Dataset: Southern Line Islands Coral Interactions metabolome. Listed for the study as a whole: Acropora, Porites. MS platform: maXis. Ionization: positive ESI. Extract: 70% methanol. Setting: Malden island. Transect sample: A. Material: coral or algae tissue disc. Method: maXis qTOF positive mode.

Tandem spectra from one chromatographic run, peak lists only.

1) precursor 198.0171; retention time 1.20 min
[73.9526,18]
[107.0023,19]
[107.9804,16]
[115.0269,19]
[116.9562,21]
[116.9928,26]
[119.9783,13]
[120.9693,22]
[123.9814,6]
[134.9564,15]
[135.9665,26]
[138.9725,100]
[139.0310,26]
[139.9713,24]
[140.9645,22]
[140.9810,28]
[146.9851,26]
[155.0093,21]
[156.9558,13]
[156.9836,68]
[158.9870,24]
[161.9852,28]
[170.9861,15]
[174.9991,67]
[177.0063,42]
[193.0222,24]
[195.0239,21]

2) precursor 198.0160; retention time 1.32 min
[94.9566,19]
[109.0773,25]
[116.9885,9]
[118.0804,9]
[120.9643,24]
[122.9662,26]
[134.9599,27]
[136.9873,32]
[137.9885,20]
[138.9705,95]
[138.9867,29]
[139.9713,19]
[140.9810,28]
[142.9328,16]
[148.9633,28]
[150.9791,22]
[152.9666,32]
[155.0068,27]
[156.9835,100]
[157.9848,24]
[158.9846,37]
[174.9960,47]
[176.0014,13]
[177.0063,30]
[194.9406,24]

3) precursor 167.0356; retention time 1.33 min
[107.0640,39]
[115.9853,100]
[116.9455,32]
[121.1169,39]
[123.9769,45]
[124.0235,39]
[133.9962,38]
[134.9565,16]
[135.0328,38]
[135.9967,48]
[147.1130,35]
[148.1094,18]
[155.9326,27]

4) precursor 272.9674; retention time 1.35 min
[94.0742,10]
[116.0174,35]
[119.0123,30]
[119.0405,37]
[130.1078,38]
[134.9634,17]
[135.9595,21]
[137.1271,27]
[138.9348,24]
[140.1221,34]
[140.9338,34]
[149.1139,28]
[163.9265,34]
[180.0674,34]
[198.9574,100]
[199.9525,13]
[200.9529,33]
[214.9436,30]
[216.9728,34]
[234.9827,34]
[235.9876,44]

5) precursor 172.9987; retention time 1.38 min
[71.9483,38]
[90.9158,29]
[106.0777,39]
[107.0146,39]
[116.9498,43]
[116.9928,45]
[118.9447,47]
[120.9704,66]
[121.0454,36]
[124.9963,53]
[133.9409,26]
[136.8778,35]
[138.9705,100]
[142.0394,39]
[152.9790,35]
[154.9697,39]
[156.9533,44]
[156.9829,33]
[157.9848,16]
[163.9825,30]
[171.0538,25]

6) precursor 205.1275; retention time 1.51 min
[110.9857,38]
[115.9804,46]
[116.9669,45]
[117.0724,51]
[118.0821,47]
[122.9838,36]
[125.9707,47]
[128.9572,55]
[130.0943,46]
[132.0968,49]
[141.0023,48]
[143.0970,85]
[144.0996,44]
[146.0791,100]
[147.0889,46]
[148.9706,64]
[155.0862,48]
[156.9957,36]
[159.1146,78]
[160.1387,60]
[164.9935,44]
[166.9783,46]
[174.9889,41]
[177.0036,48]
[180.0033,47]
[184.9935,49]
[188.0971,37]
[198.0460,42]

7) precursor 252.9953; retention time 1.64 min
[109.0337,18]
[115.9831,20]
[119.1013,18]
[122.1003,18]
[127.0924,36]
[136.0060,26]
[136.9407,49]
[138.9887,33]
[140.9362,30]
[142.8115,34]
[154.0345,30]
[156.0395,20]
[183.9396,23]
[184.9939,22]
[186.9591,37]
[189.9923,26]
[191.9397,25]
[196.9452,26]
[198.9586,78]
[200.9529,47]
[200.9727,18]
[203.9635,22]
[216.9646,47]
[217.9704,54]
[233.1890,22]
[234.9887,100]
[236.9856,23]
[252.9926,32]

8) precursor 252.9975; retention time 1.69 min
[104.9716,25]
[122.9861,28]
[129.0860,27]
[134.9703,27]
[138.9794,20]
[150.9840,20]
[152.9765,25]
[154.9548,23]
[156.9957,19]
[160.9357,25]
[163.9240,30]
[165.9281,22]
[165.9740,39]
[174.9731,24]
[178.9314,22]
[190.9249,20]
[198.9591,100]
[199.9542,27]
[201.9700,34]
[208.9483,19]
[214.9553,22]
[234.9187,28]
[234.9842,55]
[235.9662,28]
[235.9907,22]
[236.9832,45]
[238.1943,24]
[253.0001,25]

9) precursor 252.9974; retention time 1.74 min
[48.0248,31]
[98.0046,26]
[110.9542,32]
[117.0876,43]
[125.0408,26]
[142.9447,33]
[153.0849,29]
[154.9535,72]
[157.0007,36]
[157.9899,33]
[165.9289,42]
[168.9414,34]
[170.9263,28]
[171.9897,28]
[172.9674,26]
[176.9931,34]
[180.9794,43]
[193.0969,26]
[194.9295,27]
[196.9578,38]
[198.9570,100]
[199.9555,33]
[216.9296,29]
[216.9759,39]
[228.9260,27]
[234.9793,65]
[235.9799,43]
[236.9859,30]

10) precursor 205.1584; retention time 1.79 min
[98.9784,42]
[100.9646,23]
[104.9777,60]
[111.0947,47]
[117.0747,52]
[120.9702,46]
[121.0841,14]
[135.1022,51]
[137.9886,15]
[138.9867,43]
[139.9831,36]
[147.1372,43]
[149.9659,46]
[156.9982,100]
[173.9110,21]
[174.9731,45]
[175.0126,48]
[189.8250,23]
[200.8584,5]

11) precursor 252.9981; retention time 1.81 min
[109.1210,10]
[113.9557,21]
[134.9611,23]
[138.9817,20]
[158.9470,21]
[165.9239,21]
[166.9912,25]
[171.9192,7]
[176.9613,17]
[178.9447,16]
[182.9448,15]
[195.1491,24]
[198.9545,80]
[216.9702,19]
[217.9716,20]
[218.9660,15]
[234.9820,100]
[235.0804,4]
[235.9846,36]
[236.9794,17]
[237.8105,14]
[252.9954,19]

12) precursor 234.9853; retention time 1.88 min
[61.9428,54]
[104.9741,57]
[124.9585,41]
[136.9454,63]
[138.9841,24]
[139.0005,35]
[149.9781,27]
[150.9767,25]
[151.0330,38]
[152.9667,41]
[156.9359,45]
[168.9957,26]
[171.1189,46]
[172.9962,37]
[180.9393,42]
[184.9912,36]
[193.1716,42]
[196.9495,38]
[198.9574,76]
[203.9663,50]
[210.0489,29]
[210.9470,27]
[216.9734,100]
[219.0485,44]
[219.1369,43]
[234.9858,40]

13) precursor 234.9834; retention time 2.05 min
[113.9769,12]
[115.9874,40]
[116.9476,34]
[132.9729,34]
[134.9634,36]
[138.9841,30]
[140.9763,31]
[140.9976,21]
[142.9733,37]
[157.1329,40]
[159.0751,7]
[170.9810,34]
[184.9804,13]
[198.9574,100]
[200.9549,36]
[200.9708,38]
[213.9672,31]
[218.9719,28]

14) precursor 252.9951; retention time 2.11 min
[48.9005,17]
[120.9681,37]
[121.1301,35]
[122.1267,37]
[136.9384,19]
[148.0440,36]
[155.0589,34]
[165.9973,37]
[166.9809,30]
[176.9243,25]
[184.9993,28]
[196.9411,23]
[198.9523,100]
[199.9560,24]
[200.9529,34]
[201.9474,34]
[206.9335,35]
[216.9689,76]
[217.9599,53]
[218.9189,35]
[218.9600,25]
[220.2757,20]
[234.9370,26]
[234.9840,26]
[235.0743,16]
[235.9709,21]
[236.9853,25]
[248.9733,33]

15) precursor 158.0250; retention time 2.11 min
[83.9253,52]
[88.9631,51]
[97.9711,57]
[106.9796,52]
[110.9941,48]
[115.9841,41]
[116.9493,38]
[116.9864,31]
[119.0688,34]
[124.9919,31]
[133.9961,100]
[134.9624,39]
[138.9644,54]
[143.0042,48]

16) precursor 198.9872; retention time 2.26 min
[101.9570,21]
[104.8799,12]
[105.0063,25]
[107.0083,23]
[116.9498,40]
[116.9950,33]
[120.9733,30]
[122.9728,31]
[134.9588,24]
[135.0467,10]
[138.9715,38]
[139.9690,30]
[140.9807,22]
[141.0898,13]
[150.9781,30]
[156.9851,100]
[157.9999,25]
[164.0718,27]
[166.9809,30]
[170.9836,27]
[174.9992,45]
[176.0068,30]
[177.0063,22]
[178.0061,22]
[194.0135,17]

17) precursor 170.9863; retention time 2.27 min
[66.0731,4]
[110.9857,27]
[115.0718,45]
[116.9465,30]
[134.9596,100]
[135.1647,22]
[152.9716,39]

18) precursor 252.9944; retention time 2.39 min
[123.0678,9]
[129.0815,14]
[131.0679,24]
[132.9821,36]
[137.1085,28]
[139.0357,29]
[140.9355,52]
[151.9247,22]
[156.0221,23]
[156.9955,26]
[158.9521,22]
[166.9295,24]
[167.9391,26]
[171.0227,22]
[180.9500,32]
[181.9447,26]
[183.9342,21]
[198.9595,100]
[199.9497,23]
[200.9532,25]
[208.9628,28]
[216.9702,43]
[217.9658,29]
[218.9572,18]
[219.0073,18]
[234.9821,68]
[235.9816,21]
[236.9794,36]

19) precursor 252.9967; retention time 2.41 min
[119.0493,12]
[120.0373,19]
[124.1411,22]
[127.0947,10]
[134.9681,23]
[148.9658,10]
[155.9401,17]
[166.9835,13]
[173.9531,17]
[179.9420,14]
[180.9529,13]
[182.9987,11]
[185.9508,17]
[191.9646,19]
[198.9595,30]
[199.9587,12]
[200.9812,21]
[201.9531,11]
[208.9599,11]
[212.9552,17]
[216.9732,100]
[219.9686,11]
[223.9392,22]
[230.9604,19]
[234.9883,25]
[236.9813,11]
[237.9825,13]
[252.9986,15]

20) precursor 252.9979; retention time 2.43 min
[98.0026,22]
[107.1279,8]
[110.9941,21]
[134.9603,26]
[140.9433,20]
[146.1322,27]
[152.9716,19]
[159.0098,29]
[160.1186,33]
[160.9332,32]
[164.9603,33]
[165.9280,20]
[166.8498,17]
[166.9526,18]
[170.9888,33]
[183.9315,26]
[193.0665,7]
[195.9396,23]
[198.9566,100]
[199.9441,32]
[200.9430,22]
[200.9755,28]
[208.9599,16]
[216.9671,22]
[218.9602,36]
[218.9837,17]
[234.9816,66]
[235.9785,19]

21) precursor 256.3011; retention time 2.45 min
[99.9830,44]
[111.0969,39]
[115.9810,32]
[138.9864,39]
[147.9496,26]
[157.0082,23]
[158.9496,77]
[160.1186,36]
[167.1095,23]
[168.9621,32]
[175.0042,30]
[175.0232,42]
[181.1428,35]
[183.9396,27]
[198.9429,36]
[199.9628,48]
[200.9530,100]
[201.0094,30]
[201.9729,32]
[202.9159,42]
[217.9768,40]
[218.9602,36]
[223.0555,24]
[234.9754,42]
[235.9877,26]
[236.9641,41]
[236.9948,34]
[243.0170,30]

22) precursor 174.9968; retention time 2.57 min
[54.9300,27]
[85.0138,30]
[99.0220,24]
[106.9755,28]
[115.9896,31]
[116.1118,4]
[116.9960,38]
[120.9704,42]
[122.9662,29]
[125.0809,39]
[127.9736,21]
[134.9614,27]
[136.9780,11]
[136.9943,23]
[138.9706,48]
[138.9935,30]
[140.9817,63]
[146.9924,24]
[156.9835,70]
[158.9819,34]
[174.9987,100]

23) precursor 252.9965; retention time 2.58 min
[95.0983,26]
[111.1304,31]
[114.1236,40]
[115.9703,30]
[134.9611,37]
[140.9315,35]
[153.9555,35]
[158.9521,23]
[159.0525,31]
[165.9280,26]
[166.9835,23]
[178.9368,22]
[180.9393,12]
[183.9435,32]
[191.9618,26]
[198.9575,89]
[199.9534,27]
[200.9502,32]
[207.9455,23]
[214.9554,23]
[216.9717,100]
[218.9867,21]
[222.1467,29]
[233.0189,23]
[234.9854,82]
[235.0164,28]
[235.9694,29]
[237.9303,9]

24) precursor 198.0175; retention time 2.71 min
[101.0086,22]
[102.9624,24]
[107.0068,60]
[111.9777,23]
[113.0248,26]
[116.9478,23]
[117.9507,18]
[120.9684,23]
[121.9706,23]
[125.0431,35]
[130.9950,18]
[136.9408,18]
[138.9711,85]
[139.9690,23]
[140.9669,25]
[142.9400,30]
[148.9633,16]
[151.0036,20]
[153.9283,20]
[156.9860,39]
[158.9900,30]
[166.9989,30]
[168.9828,22]
[175.0005,100]
[175.9909,22]
[177.0047,32]
[182.9718,30]
[195.0240,20]

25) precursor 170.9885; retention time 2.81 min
[61.0749,29]
[97.9691,27]
[112.9698,39]
[115.9875,34]
[116.9470,100]
[134.9634,28]
[142.0395,34]
[152.9716,7]
[159.0397,40]

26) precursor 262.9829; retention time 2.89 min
[134.9658,32]
[136.9384,29]
[142.9614,32]
[143.9150,4]
[154.9549,37]
[172.9543,21]
[178.1071,32]
[183.0202,23]
[198.9543,58]
[206.8905,31]
[216.9716,50]
[226.9578,17]
[234.9863,100]
[235.9755,21]
[241.9167,27]
[244.9633,28]

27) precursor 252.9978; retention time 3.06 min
[111.0948,44]
[114.1087,36]
[139.1273,46]
[146.9393,41]
[152.0818,41]
[154.0450,44]
[154.9747,39]
[156.9940,34]
[158.9471,35]
[162.0183,32]
[163.9317,26]
[174.9995,32]
[180.9447,37]
[183.9315,27]
[184.9290,32]
[185.9509,44]
[194.9823,41]
[198.9612,44]
[199.9519,32]
[200.9534,61]
[201.8795,51]
[216.9732,44]
[218.9573,33]
[230.0418,31]
[230.9574,37]
[234.9847,100]
[236.9834,35]
[252.9970,35]

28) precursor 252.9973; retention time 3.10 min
[107.0991,35]
[116.9563,29]
[118.9409,36]
[120.0972,28]
[139.1296,28]
[139.9808,28]
[140.9315,33]
[141.9921,28]
[147.0238,32]
[154.9549,32]
[160.1463,33]
[163.1095,30]
[164.9552,37]
[176.9164,31]
[180.9411,32]
[182.1945,38]
[198.1553,29]
[198.9565,57]
[200.9417,36]
[200.9615,28]
[201.9842,38]
[208.9570,33]
[216.9711,100]
[230.9604,39]
[234.9867,97]
[235.9799,28]
[236.9762,28]
[239.9610,36]

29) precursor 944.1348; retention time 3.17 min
[444.3047,5]
[654.3475,31]
[741.7166,39]
[783.7936,15]
[784.5517,24]
[797.3090,32]
[809.8746,19]
[831.2786,34]
[853.6187,30]
[853.7118,20]
[864.6921,16]
[924.7272,31]
[944.1352,100]

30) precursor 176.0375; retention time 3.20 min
[97.9711,32]
[107.0044,23]
[120.9747,21]
[122.9618,21]
[125.9752,35]
[136.9920,27]
[138.9721,100]
[140.9669,20]
[140.9835,15]
[148.9706,14]
[156.9815,30]
[157.9199,24]
[158.1401,26]
[158.9822,34]
[159.9952,21]

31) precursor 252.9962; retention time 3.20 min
[93.8833,20]
[97.1101,8]
[102.0656,23]
[107.0044,26]
[114.1257,29]
[116.0154,22]
[134.9311,22]
[138.9794,23]
[140.0868,30]
[140.9362,19]
[166.9809,25]
[175.0127,26]
[180.9447,28]
[183.9369,48]
[183.9693,36]
[185.1266,9]
[186.0323,21]
[198.9534,80]
[199.9582,27]
[200.9617,26]
[216.9644,46]
[216.9708,43]
[230.9635,23]
[234.9841,100]
[235.9786,13]
[236.9624,31]

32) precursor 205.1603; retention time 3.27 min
[97.0395,19]
[97.9731,29]
[104.9716,13]
[113.9812,25]
[120.9703,100]
[122.9662,6]
[126.9825,10]
[128.0006,10]
[134.9611,17]
[174.9932,22]
[189.1236,18]

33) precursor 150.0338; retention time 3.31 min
[58.0421,4]
[92.9944,36]
[116.9455,27]
[133.0510,43]
[134.9617,100]
[136.9594,36]

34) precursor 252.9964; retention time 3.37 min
[101.8727,26]
[112.0198,21]
[112.0978,31]
[116.9305,29]
[116.9498,15]
[122.0740,18]
[123.1319,24]
[134.9681,18]
[136.9804,26]
[141.0355,21]
[158.9421,26]
[165.9409,27]
[176.9640,27]
[182.9395,32]
[183.9367,21]
[189.9622,34]
[190.9703,29]
[198.9604,63]
[198.9911,28]
[199.9610,21]
[200.9558,23]
[215.0867,23]
[216.9680,58]
[218.9632,18]
[234.9841,100]
[235.9847,17]
[236.9366,9]
[236.9642,19]

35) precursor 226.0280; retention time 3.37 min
[98.0164,34]
[98.9745,27]
[101.9611,31]
[102.9927,24]
[104.9737,34]
[113.9770,39]
[116.9541,36]
[120.9725,23]
[126.9825,27]
[128.9798,26]
[138.0892,44]
[138.9842,100]
[140.9977,31]
[143.9675,42]
[148.9682,25]
[156.9359,27]
[156.9964,31]
[158.9898,29]
[160.9635,27]
[165.0421,34]
[166.9861,21]
[175.0099,60]
[179.1685,31]
[182.9422,30]
[184.0557,32]
[185.0080,45]
[207.1283,27]
[220.9321,28]

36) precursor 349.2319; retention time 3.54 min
[127.1014,24]
[130.0740,64]
[134.1069,100]
[157.1330,56]
[166.9398,52]
[199.1344,64]
[204.8942,35]
[205.1222,82]
[221.1126,45]
[224.1002,69]
[240.9579,48]
[267.9395,82]
[269.9698,64]
[272.1786,45]
[277.2161,52]
[299.9303,64]
[308.8549,60]
[324.9115,66]
[328.9964,53]
[338.8824,81]
[338.9264,48]
[340.3864,23]
[347.2401,60]

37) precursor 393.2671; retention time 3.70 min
[120.0963,11]
[130.0672,16]
[143.0995,12]
[149.0441,43]
[171.9898,19]
[183.1307,15]
[187.1226,20]
[194.1467,15]
[197.0920,15]
[203.0464,12]
[209.1700,13]
[211.0974,14]
[212.1195,12]
[224.9472,13]
[234.0136,17]
[237.1603,12]
[275.1883,14]
[275.9549,14]
[278.8955,12]
[278.9354,13]
[282.9154,12]
[286.9236,15]
[309.2048,15]
[326.2296,11]
[329.9684,11]
[345.2215,13]
[368.9060,13]
[393.2646,100]

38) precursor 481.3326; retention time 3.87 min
[103.0655,14]
[127.1037,13]
[171.1763,15]
[183.1792,14]
[185.1510,17]
[186.1029,14]
[187.1117,19]
[195.1408,13]
[216.1711,19]
[221.9540,14]
[242.1923,14]
[254.1635,13]
[284.9042,18]
[291.1977,14]
[308.0963,14]
[316.1631,17]
[322.9555,13]
[338.9924,15]
[359.8407,14]
[371.3722,14]
[372.9388,15]
[414.2334,14]
[422.8212,15]
[428.9333,19]
[443.1685,18]
[477.3196,14]
[478.3464,14]
[481.3305,100]

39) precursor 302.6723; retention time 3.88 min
[129.1223,41]
[136.0896,61]
[141.0686,48]
[151.1382,56]
[155.1210,64]
[172.1230,72]
[184.9209,100]
[189.1428,52]
[191.0501,66]
[211.1177,97]
[214.9467,41]
[217.1695,77]
[220.9617,42]
[225.9364,17]
[230.9574,77]
[234.9341,72]
[236.1988,73]
[240.1831,48]
[248.0697,75]
[251.9439,64]
[258.1231,69]
[261.0511,64]
[263.9341,77]
[275.3006,75]
[278.1913,62]
[279.1216,48]
[296.9148,50]
[299.2000,58]

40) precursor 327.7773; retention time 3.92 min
[120.0918,33]
[129.1173,35]
[132.1022,35]
[136.9501,39]
[139.0686,34]
[143.1365,39]
[161.1454,41]
[164.1382,34]
[167.0942,34]
[183.1711,33]
[193.1579,43]
[203.8954,38]
[211.1466,41]
[224.0108,37]
[229.8969,35]
[249.1587,33]
[252.9559,34]
[258.2180,100]
[259.2244,38]
[263.1230,37]
[276.2162,46]
[277.1366,33]
[288.0846,48]
[302.1855,37]
[308.1976,42]
[318.2440,36]
[325.2309,39]
[325.2704,48]

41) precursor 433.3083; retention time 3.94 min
[109.1128,14]
[115.0723,16]
[120.0982,86]
[130.0649,16]
[153.1293,15]
[169.1562,100]
[169.2054,19]
[184.1908,17]
[189.1506,43]
[197.1575,83]
[201.1760,17]
[217.1629,47]
[229.1521,19]
[245.1648,37]
[248.1105,17]
[253.1522,14]
[265.1286,16]
[280.2068,19]
[280.9536,15]
[286.2179,67]
[289.2280,14]
[300.2441,23]
[313.1584,15]
[321.1730,19]
[321.9119,14]
[346.0023,18]
[350.9329,14]
[353.1924,16]

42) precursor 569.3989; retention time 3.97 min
[104.0824,18]
[148.0974,13]
[170.1284,15]
[213.1267,16]
[215.1364,20]
[227.1768,16]
[243.1722,16]
[245.2032,16]
[251.0411,13]
[313.2500,15]
[325.2453,21]
[341.3272,20]
[353.1886,17]
[375.0637,16]
[388.3002,13]
[453.2947,14]
[472.8553,15]
[482.2724,16]
[498.9680,14]
[510.2982,15]
[515.3601,20]
[522.5106,16]
[530.1960,14]
[531.3654,15]
[538.3716,18]
[539.3835,20]
[557.1399,15]
[569.3959,100]

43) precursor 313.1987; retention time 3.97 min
[103.0695,15]
[120.0976,100]
[121.1017,18]
[121.8388,13]
[133.0809,16]
[146.0793,17]
[155.9202,16]
[156.9085,21]
[166.1207,19]
[174.9232,17]
[175.0838,16]
[184.1481,14]
[185.1294,13]
[186.1355,16]
[186.1545,14]
[188.9267,15]
[194.1606,24]
[215.9488,15]
[224.1806,19]
[235.9541,14]
[236.9427,14]
[242.1892,16]
[256.1666,19]
[262.2036,17]
[272.1622,17]
[274.9572,15]
[276.9477,15]
[294.9669,24]

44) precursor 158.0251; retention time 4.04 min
[97.0238,38]
[97.9712,47]
[100.9626,45]
[106.9756,100]
[107.0079,72]
[115.9879,50]
[116.9997,44]
[117.9918,55]
[119.8542,10]
[122.9530,46]
[125.9931,43]
[126.1048,39]
[128.0367,40]
[135.9689,31]
[135.9912,63]
[143.0027,58]
[146.0047,45]

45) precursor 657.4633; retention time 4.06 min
[129.1223,24]
[135.0791,27]
[201.1337,21]
[292.1802,22]
[306.8991,32]
[339.2160,24]
[345.9023,18]
[353.9559,17]
[367.2068,24]
[381.2411,18]
[390.2834,22]
[401.3634,26]
[408.2876,21]
[413.3224,25]
[458.4711,23]
[462.1736,28]
[478.3421,24]
[502.3662,30]
[513.2160,27]
[513.3468,25]
[523.2662,20]
[527.6555,20]
[547.3546,34]
[548.2770,19]
[571.9423,27]
[618.8006,17]
[622.8426,27]
[657.4677,100]

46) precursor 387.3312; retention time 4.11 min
[129.1155,25]
[134.1023,16]
[139.1062,24]
[150.1927,19]
[167.0453,17]
[178.1458,24]
[179.1553,20]
[185.1402,15]
[202.1200,19]
[205.1619,100]
[206.1676,15]
[223.1745,15]
[261.1122,20]
[264.9212,22]
[273.9647,30]
[287.1192,15]
[295.0417,17]
[300.9481,17]
[306.9584,32]
[313.1408,16]
[319.9471,23]
[323.2847,15]
[330.9127,26]
[341.2242,20]
[341.2978,15]
[349.9417,22]
[353.1400,26]
[354.9265,18]

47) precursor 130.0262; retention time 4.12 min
[89.0523,31]
[115.0697,80]
[116.9489,82]
[118.9342,65]
[127.9714,100]

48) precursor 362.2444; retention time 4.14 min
[95.1003,74]
[130.0853,58]
[156.1566,58]
[171.1112,55]
[183.1765,62]
[193.1191,51]
[202.1172,72]
[203.0862,72]
[203.9664,74]
[205.1602,100]
[206.1612,65]
[212.9519,52]
[256.9955,51]
[277.0504,77]
[282.6912,89]
[283.1164,54]
[285.2740,66]
[288.9366,77]
[297.9893,68]
[298.9384,72]
[306.9409,75]
[307.2619,55]
[325.1555,57]
[339.2710,85]
[341.2948,58]
[342.9435,60]
[346.0208,57]
[362.2477,82]

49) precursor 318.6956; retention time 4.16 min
[110.0886,21]
[120.0990,100]
[121.1039,25]
[132.1182,23]
[134.9658,26]
[137.1552,23]
[144.1037,23]
[156.0989,45]
[159.1141,24]
[164.9424,22]
[166.0794,22]
[170.0843,21]
[175.1180,35]
[178.1456,39]
[205.1619,76]
[206.1562,57]
[214.1944,22]
[221.0742,24]
[224.1449,26]
[243.1691,26]
[253.1871,24]
[259.9588,20]
[269.0386,21]
[280.1835,22]
[281.1338,26]
[289.8881,21]
[295.9450,34]
[299.2275,20]

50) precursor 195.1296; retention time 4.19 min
[77.9542,35]
[109.0587,41]
[109.0795,25]
[116.9520,54]
[120.9689,58]
[124.0214,31]
[133.0120,27]
[133.1199,37]
[136.9921,17]
[138.9787,100]
[144.9891,42]
[148.9780,43]
[150.9328,35]
[156.9876,63]
[174.9967,30]

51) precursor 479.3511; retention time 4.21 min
[123.1341,21]
[128.0840,20]
[129.1193,26]
[196.2100,19]
[197.1927,19]
[217.0207,20]
[217.1624,18]
[229.0045,18]
[231.1148,29]
[241.1217,20]
[263.9050,21]
[269.1170,27]
[284.2025,24]
[288.2164,18]
[303.1031,24]
[317.2222,18]
[341.2941,23]
[359.3199,19]
[368.3214,19]
[375.0020,18]
[388.2061,25]
[399.9092,23]
[404.9042,22]
[419.1620,21]
[426.3073,24]
[426.8952,19]
[428.8756,27]
[479.3516,100]
